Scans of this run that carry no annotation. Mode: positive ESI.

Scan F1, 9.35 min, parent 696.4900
[
mz 87.0464 intens 100
mz 203.1316 intens 56
mz 261.1721 intens 43
mz 233.1813 intens 32
mz 117.0919 intens 28
mz 175.1384 intens 23
mz 399.2447 intens 23
mz 204.1348 intens 21
mz 649.4294 intens 19
mz 341.1961 intens 18
]

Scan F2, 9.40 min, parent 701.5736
[
mz 184.0782 intens 100
mz 698.4659 intens 23
mz 698.9673 intens 15
mz 699.4666 intens 15
mz 185.0808 intens 9
mz 250.2612 intens 9
mz 365.1142 intens 8
mz 86.1003 intens 7
mz 699.9797 intens 6
mz 124.9981 intens 6
]

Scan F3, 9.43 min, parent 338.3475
[
mz 338.3480 intens 100
mz 184.0782 intens 75
mz 264.2676 intens 65
mz 124.9990 intens 60
mz 97.0848 intens 57
mz 282.2877 intens 50
mz 133.1024 intens 50
mz 195.1030 intens 50
mz 200.8595 intens 49
mz 236.2405 intens 47
]

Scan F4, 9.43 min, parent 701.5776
[
mz 184.0775 intens 100
mz 698.4673 intens 24
mz 699.4709 intens 13
mz 95.0854 intens 11
mz 699.9793 intens 11
mz 698.9515 intens 8
mz 339.2968 intens 8
mz 86.1002 intens 7
mz 365.1112 intens 7
mz 615.4950 intens 7
]

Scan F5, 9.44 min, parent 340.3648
[
mz 340.3655 intens 100
mz 111.0856 intens 18
mz 88.0799 intens 17
mz 184.0782 intens 14
mz 245.2669 intens 13
mz 197.1379 intens 12
mz 134.1008 intens 12
mz 109.1019 intens 12
mz 228.1026 intens 12
mz 163.0641 intens 11
]

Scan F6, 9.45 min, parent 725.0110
[
mz 87.0456 intens 100
mz 203.1308 intens 89
mz 117.0939 intens 51
mz 233.1818 intens 49
mz 200.1275 intens 33
mz 261.1742 intens 31
mz 341.2050 intens 29
mz 646.4379 intens 26
mz 337.2871 intens 24
mz 255.1598 intens 22
]

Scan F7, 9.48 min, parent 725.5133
[
mz 87.0463 intens 100
mz 203.1326 intens 50
mz 175.1367 intens 38
mz 261.1749 intens 33
mz 117.0929 intens 31
mz 233.1796 intens 20
mz 145.0864 intens 18
mz 204.1344 intens 18
mz 417.2535 intens 18
mz 704.9932 intens 16
]

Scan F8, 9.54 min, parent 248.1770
[
mz 124.0914 intens 100
mz 148.0928 intens 49
mz 107.0650 intens 32
mz 125.0933 intens 21
mz 149.0932 intens 17
mz 148.1130 intens 13
mz 124.0150 intens 12
mz 83.0612 intens 9
mz 218.1146 intens 9
mz 229.0230 intens 9
]

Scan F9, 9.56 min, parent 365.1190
[
mz 365.1191 intens 100
mz 185.0471 intens 13
mz 247.0762 intens 9
mz 305.0970 intens 8
mz 283.7931 intens 8
mz 106.0415 intens 7
mz 184.1346 intens 7
mz 195.1027 intens 7
mz 165.0780 intens 6
mz 207.8158 intens 6
]

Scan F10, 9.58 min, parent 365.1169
[
mz 365.1171 intens 100
mz 347.1076 intens 11
mz 159.1119 intens 10
mz 142.1277 intens 9
mz 199.1519 intens 9
mz 248.0199 intens 9
mz 305.1009 intens 8
mz 145.1009 intens 8
mz 166.0622 intens 8
mz 218.8715 intens 8
]

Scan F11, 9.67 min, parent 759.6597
[
mz 184.0781 intens 100
mz 756.5140 intens 18
mz 757.0116 intens 17
mz 185.0828 intens 8
mz 757.5153 intens 7
mz 617.5269 intens 6
mz 86.0982 intens 6
mz 368.3416 intens 5
mz 758.0135 intens 4
]

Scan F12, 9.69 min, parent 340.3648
[
mz 340.3668 intens 100
mz 100.0811 intens 13
mz 127.0401 intens 12
mz 338.2933 intens 12
mz 167.0383 intens 12
mz 135.1200 intens 11
mz 97.1005 intens 11
mz 272.1597 intens 11
mz 304.3121 intens 11
mz 257.2791 intens 10
]

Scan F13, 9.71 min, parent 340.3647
[
mz 340.3638 intens 100
mz 102.0971 intens 17
mz 257.0269 intens 15
mz 116.1112 intens 14
mz 95.0893 intens 13
mz 199.0798 intens 13
mz 312.9976 intens 13
mz 140.9603 intens 12
mz 91.0447 intens 11
mz 256.2639 intens 10
]

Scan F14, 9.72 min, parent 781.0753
[
mz 203.1332 intens 100
mz 87.0461 intens 36
mz 184.0761 intens 32
mz 319.2155 intens 29
mz 200.1249 intens 27
mz 341.1992 intens 27
mz 261.1766 intens 26
mz 377.2574 intens 20
mz 349.2690 intens 20
mz 145.0873 intens 20
]

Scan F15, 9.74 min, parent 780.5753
[
mz 87.0456 intens 100
mz 203.1320 intens 52
mz 117.0928 intens 45
mz 175.1378 intens 37
mz 261.1761 intens 30
mz 145.0888 intens 25
mz 200.1266 intens 20
mz 262.1797 intens 18
mz 765.5178 intens 17
mz 359.2104 intens 16
]

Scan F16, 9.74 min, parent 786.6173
[
mz 184.0775 intens 100
mz 185.0818 intens 8
mz 786.6198 intens 5
mz 87.0454 intens 4
mz 203.1343 intens 4
]

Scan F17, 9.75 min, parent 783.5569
[
mz 184.0777 intens 100
mz 87.0465 intens 29
mz 203.1322 intens 13
mz 117.0927 intens 9
mz 145.0871 intens 8
mz 175.1379 intens 7
mz 115.0784 intens 6
mz 261.1715 intens 6
mz 341.2037 intens 5
mz 233.1772 intens 5
]

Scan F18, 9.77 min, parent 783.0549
[
mz 184.0773 intens 100
mz 87.0465 intens 60
mz 203.1318 intens 31
mz 117.0935 intens 18
mz 175.1364 intens 17
mz 229.1481 intens 14
mz 145.0904 intens 13
mz 261.1764 intens 10
mz 115.0773 intens 9
mz 615.4702 intens 8
]

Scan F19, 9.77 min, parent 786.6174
[
mz 184.0777 intens 100
mz 185.0811 intens 11
mz 87.0455 intens 10
mz 203.1326 intens 7
mz 786.6234 intens 7
mz 603.5450 intens 4
mz 417.2561 intens 4
mz 200.1266 intens 3
mz 479.3864 intens 3
]

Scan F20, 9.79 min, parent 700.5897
[
mz 264.2754 intens 100
mz 520.5171 intens 21
mz 282.2875 intens 19
mz 698.4761 intens 19
mz 119.0873 intens 17
mz 252.2731 intens 17
mz 502.5116 intens 14
mz 265.2778 intens 13
mz 682.5822 intens 13
mz 157.1280 intens 11
]

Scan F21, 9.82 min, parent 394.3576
[
mz 394.3577 intens 100
mz 134.0993 intens 17
mz 323.2681 intens 4
mz 322.2605 intens 4
mz 135.1035 intens 3
mz 324.2714 intens 1
mz 106.0656 intens 1
mz 355.2602 intens 1
mz 313.2114 intens 1
]

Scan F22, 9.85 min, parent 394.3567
[
mz 394.3570 intens 100
mz 134.0995 intens 17
mz 322.2603 intens 4
mz 323.2672 intens 4
mz 135.1020 intens 2
mz 148.1183 intens 2
mz 282.2325 intens 1
mz 324.2727 intens 1
mz 98.9952 intens 1
mz 133.0959 intens 1
]

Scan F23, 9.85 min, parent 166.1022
[
mz 124.0899 intens 100
mz 83.0619 intens 19
mz 107.0617 intens 17
mz 125.0903 intens 9
mz 126.1165 intens 8
mz 108.0912 intens 7
mz 150.1260 intens 7
mz 99.0240 intens 6
mz 84.0442 intens 6
mz 123.9802 intens 5
]

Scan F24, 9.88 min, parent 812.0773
[
mz 87.0466 intens 100
mz 203.1339 intens 75
mz 117.0932 intens 61
mz 175.1364 intens 46
mz 261.1739 intens 35
mz 145.0889 intens 32
mz 200.1253 intens 20
mz 359.2107 intens 19
mz 233.1811 intens 18
mz 229.1483 intens 17
]

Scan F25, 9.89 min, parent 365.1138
[
mz 365.1143 intens 100
mz 93.0719 intens 16
mz 154.1249 intens 14
mz 161.1347 intens 14
mz 201.1781 intens 13
mz 347.0966 intens 13
mz 331.1489 intens 12
mz 130.0808 intens 11
mz 145.1059 intens 11
mz 252.1014 intens 11
]

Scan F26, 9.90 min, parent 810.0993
[
mz 87.0462 intens 100
mz 203.1322 intens 91
mz 117.0943 intens 65
mz 175.1365 intens 64
mz 233.1809 intens 36
mz 200.1265 intens 32
mz 261.1737 intens 30
mz 229.1472 intens 26
mz 319.2200 intens 26
mz 184.0777 intens 25
]

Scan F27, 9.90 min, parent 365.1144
[
mz 365.1138 intens 100
mz 161.1413 intens 13
mz 172.1801 intens 11
mz 215.0250 intens 11
mz 145.1021 intens 10
mz 259.2472 intens 10
mz 140.0674 intens 10
mz 248.0116 intens 9
mz 105.0721 intens 9
mz 95.0894 intens 9
]

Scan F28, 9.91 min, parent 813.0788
[
mz 87.0472 intens 100
mz 203.1317 intens 91
mz 261.1762 intens 59
mz 233.1839 intens 38
mz 117.0946 intens 35
mz 175.1404 intens 33
mz 765.5126 intens 27
mz 204.1350 intens 25
mz 184.0782 intens 24
mz 115.0774 intens 23
]

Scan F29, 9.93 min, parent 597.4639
[
mz 597.4630 intens 100
mz 317.2164 intens 60
mz 318.2207 intens 12
mz 195.1047 intens 8
mz 270.2477 intens 8
mz 299.2055 intens 7
mz 123.1248 intens 7
mz 93.0744 intens 7
mz 365.1042 intens 7
mz 135.1238 intens 6
]

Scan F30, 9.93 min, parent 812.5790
[
mz 87.0469 intens 100
mz 117.0924 intens 69
mz 233.1780 intens 41
mz 203.1324 intens 40
mz 261.1740 intens 38
mz 200.1263 intens 34
mz 157.1257 intens 33
mz 184.0777 intens 30
mz 291.2220 intens 30
mz 175.1364 intens 29
]

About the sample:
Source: Homo sapiens
Instrument: maXis
Sample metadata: material: breast milk; method: C18 RP-UHPLC, positive mode, maXis Impact; extract: 80% ethanol
Study: Breast Milk metabolomics - Solvent Screen - take 2
